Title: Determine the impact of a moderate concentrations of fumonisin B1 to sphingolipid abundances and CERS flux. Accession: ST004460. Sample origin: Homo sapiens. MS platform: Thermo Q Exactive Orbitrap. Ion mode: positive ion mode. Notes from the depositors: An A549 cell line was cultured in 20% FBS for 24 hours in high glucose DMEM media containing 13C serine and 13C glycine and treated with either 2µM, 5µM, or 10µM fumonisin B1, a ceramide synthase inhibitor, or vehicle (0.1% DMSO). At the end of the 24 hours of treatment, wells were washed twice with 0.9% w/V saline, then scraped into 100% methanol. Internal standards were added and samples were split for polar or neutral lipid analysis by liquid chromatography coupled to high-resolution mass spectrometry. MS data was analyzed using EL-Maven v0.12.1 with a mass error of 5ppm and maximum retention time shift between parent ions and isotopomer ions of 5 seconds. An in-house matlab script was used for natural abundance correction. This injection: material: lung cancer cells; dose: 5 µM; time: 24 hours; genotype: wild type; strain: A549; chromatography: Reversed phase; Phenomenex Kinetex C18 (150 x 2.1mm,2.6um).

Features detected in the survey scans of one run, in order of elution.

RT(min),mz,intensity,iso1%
13.73,1029.869,2.1e5,-
13.73,780.709,1.9e5,-
13.73,846.672,1.8e5,-
13.74,341.305,9.5e5,24
13.74,537.572,6.1e5,36
13.74,620.620,5.7e5,-
13.74,838.778,3.0e5,-
13.74,720.657,2.1e5,-
13.75,723.606,4.0e5,-
13.75,874.669,1.9e5,-
13.75,894.746,1.9e5,-
13.75,627.536,1.4e5,-
13.75,635.502,2.4e5,49
13.75,826.621,2.1e5,-
13.76,619.616,1.2e6,-
13.76,377.399,7.8e5,-
13.76,877.796,3.0e5,-
13.77,836.772,1.7e6,67
13.77,718.651,1.4e6,54
13.77,852.685,1.2e6,55
13.77,624.571,8.5e5,51
13.77,879.742,8.1e5,-
13.77,1517.425,4.0e5,111
13.77,910.788,4.0e5,65
13.77,563.541,3.5e5,45
13.77,572.562,2.5e5,37
13.77,810.638,2.2e5,48
13.77,740.620,1.7e5,45
13.77,629.553,1.5e5,-
13.77,621.623,1.4e5,-
13.78,892.740,6.9e5,-
13.78,857.758,6.1e5,-
13.78,1362.947,3.5e5,-
13.78,1516.424,2.4e5,-
13.78,581.552,2.2e5,42
13.80,866.662,8.0e5,53
13.81,828.649,9.5e5,63
13.81,858.761,3.7e5,-
13.81,850.631,2.7e5,72
13.81,1363.950,2.5e5,42
